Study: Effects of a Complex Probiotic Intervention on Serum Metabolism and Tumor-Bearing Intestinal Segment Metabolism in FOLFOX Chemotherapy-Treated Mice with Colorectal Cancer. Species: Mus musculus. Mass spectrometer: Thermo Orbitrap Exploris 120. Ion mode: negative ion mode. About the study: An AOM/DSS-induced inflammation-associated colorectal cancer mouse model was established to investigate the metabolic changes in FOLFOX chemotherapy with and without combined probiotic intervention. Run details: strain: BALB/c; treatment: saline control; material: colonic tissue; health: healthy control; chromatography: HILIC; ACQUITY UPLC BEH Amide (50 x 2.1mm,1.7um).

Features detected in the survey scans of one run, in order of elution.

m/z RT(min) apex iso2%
155.009 2.03 1.2e6 -
111.020 2.03 8.1e5 -
497.310 2.03 5.7e5 -
171.014 2.03 1.9e5 -
418.108 2.03 1.9e5 -
239.986 2.03 1.9e5 -
620.130 2.03 1.8e5 -
98.029 2.03 1.6e5 -
231.035 2.03 1.5e5 -
203.022 2.03 1.3e5 -
519.291 2.03 1.2e5 -
235.972 2.03 1.0e5 -
352.049 2.04 1.3e6 -
470.274 2.04 5.6e5 -
330.202 2.04 5.5e5 -
255.018 2.04 4.2e5 -
675.359 2.04 2.5e5 -
389.289 2.04 2.2e5 -
505.255 2.04 2.0e5 -
196.047 2.04 2.0e5 -
341.005 2.04 1.9e5 -
489.282 2.04 1.9e5 -
503.266 2.04 1.6e5 -
443.255 2.04 1.5e5 -
180.027 2.04 1.5e5 -
159.029 2.04 1.4e5 -
213.016 2.04 1.1e5 -
410.266 2.06 9.2e5 -
368.023 2.06 8.0e5 -
228.993 2.06 5.0e5 -
109.040 2.06 3.2e5 -
257.042 2.06 2.9e5 -
325.031 2.06 2.5e5 -
453.001 2.06 2.2e5 -
157.025 2.06 2.0e5 -
221.066 2.06 1.6e5 -
437.027 2.06 1.4e5 -
98.020 2.06 1.2e5 -
202.025 2.06 1.2e5 -
249.987 2.06 1.2e5 -
131.071 2.06 1.2e5 -
598.370 2.07 3.5e5 -
450.026 2.07 1.9e5 -
425.982 2.07 1.1e5 -
218.005 2.07 1.1e5 -
284.061 2.08 1.2e6 -
201.057 2.08 1.0e6 -
151.061 2.08 8.5e5 -
119.946 2.08 4.4e5 -
200.060 2.08 2.6e5 -
289.054 2.08 1.4e5 -
135.920 2.08 1.4e5 -
447.052 2.08 1.4e5 -
434.053 2.08 1.3e5 -
296.072 2.09 1.4e6 -
249.078 2.09 3.2e5 -
302.054 2.09 2.6e5 -
286.176 2.09 2.0e5 -
269.053 2.09 1.8e5 -
233.077 2.09 1.4e5 -
492.256 2.10 3.5e5 -
279.134 2.10 2.1e5 -
188.035 2.10 1.9e5 -
471.277 2.10 1.5e5 -
453.284 2.11 9.3e5 -
369.227 2.11 7.1e5 -
291.044 2.11 2.8e5 -
508.230 2.11 2.6e5 -
287.186 2.11 2.1e5 -
354.039 2.11 1.3e5 -
496.303 2.12 7.5e5 -
265.118 2.12 5.2e5 -
247.042 2.12 3.1e5 -
240.035 2.12 2.3e5 -
184.047 2.12 1.4e5 -
335.059 2.12 1.3e5 -
160.061 2.12 1.1e5 -
243.898 2.14 1.2e5 -
444.080 2.14 1.1e5 -
98.020 2.14 1.1e5 -
231.943 2.14 1.0e5 -
209.948 2.15 1.5e6 14
162.939 2.15 7.4e5 -
225.926 2.16 3.3e5 -
188.971 2.16 2.6e5 -
468.272 2.16 2.5e5 -
205.961 2.16 1.3e5 -
172.994 2.16 1.2e5 -
129.030 2.17 1.0e6 -
201.124 2.17 5.6e5 -
86.024 2.17 5.1e5 -
206.974 2.17 2.7e5 18
214.007 2.17 1.8e5 -
121.944 2.17 1.4e5 -
202.987 2.18 5.3e5 -
231.134 2.18 4.3e5 -
285.170 2.18 3.4e5 -
187.009 2.18 3.1e5 15
273.065 2.18 2.6e5 -
348.165 2.18 1.3e5 -
